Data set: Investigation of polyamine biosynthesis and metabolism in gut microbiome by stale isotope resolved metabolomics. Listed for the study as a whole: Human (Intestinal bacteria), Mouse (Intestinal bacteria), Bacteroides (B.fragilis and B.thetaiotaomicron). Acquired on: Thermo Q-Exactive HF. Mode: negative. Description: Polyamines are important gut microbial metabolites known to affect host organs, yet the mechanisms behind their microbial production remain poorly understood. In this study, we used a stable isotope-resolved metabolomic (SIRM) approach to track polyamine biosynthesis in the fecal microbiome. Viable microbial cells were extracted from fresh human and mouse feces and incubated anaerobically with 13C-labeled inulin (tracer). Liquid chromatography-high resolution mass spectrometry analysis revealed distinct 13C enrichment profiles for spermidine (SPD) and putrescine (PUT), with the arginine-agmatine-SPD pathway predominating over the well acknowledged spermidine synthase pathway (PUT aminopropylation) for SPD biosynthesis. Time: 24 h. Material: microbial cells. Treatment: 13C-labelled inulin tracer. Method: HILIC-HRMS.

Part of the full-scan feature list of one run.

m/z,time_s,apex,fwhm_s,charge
121.0270,902,7.2e5,8,-
112.9348,902,5.4e5,7,-
91.0197,903,7.4e6,3,1
165.0383,903,1.8e6,143,-
88.9857,903,1.3e6,1,1
94.9782,903,8.6e5,3,-
96.9577,903,5.0e5,3,-
74.9885,903,4.9e5,1,-
75.0065,903,4.3e5,3,-
92.0193,903,4.1e5,3,-
129.0896,903,3.6e5,33,-
61.9862,904,4.6e6,3,1
101.0584,904,3.3e6,4,1
61.9943,904,2.7e6,1,-
68.9936,904,2.7e6,3,-
96.9672,904,2.3e6,2,-
115.0740,904,2.2e6,19,-
65.0124,904,1.8e6,4,-
87.0428,904,1.1e6,3,1
93.0322,904,1.1e6,2,1
59.0118,904,9.1e5,3,-
143.1052,904,7.3e5,3,1
100.9832,904,5.2e5,2,-
73.0273,904,4.7e5,4,-
112.9832,904,4.5e5,5,-
146.9634,904,4.2e5,7,-
91.0198,906,4.3e6,3,-
65.0124,906,1.4e6,3,1
88.9857,906,8.1e5,9,-
145.0957,907,3.0e6,10,1
68.9936,908,1.5e6,3,-
65.0124,908,1.2e6,2,-
93.0322,908,6.2e5,2,-
91.0197,911,4.7e6,2,-
115.0740,911,1.5e6,8,-
68.9935,911,1.4e6,5,-
65.0124,911,1.0e6,2,-
93.0322,911,5.8e5,2,-
114.9306,911,7.7e5,3,-
93.0322,913,5.7e5,2,-
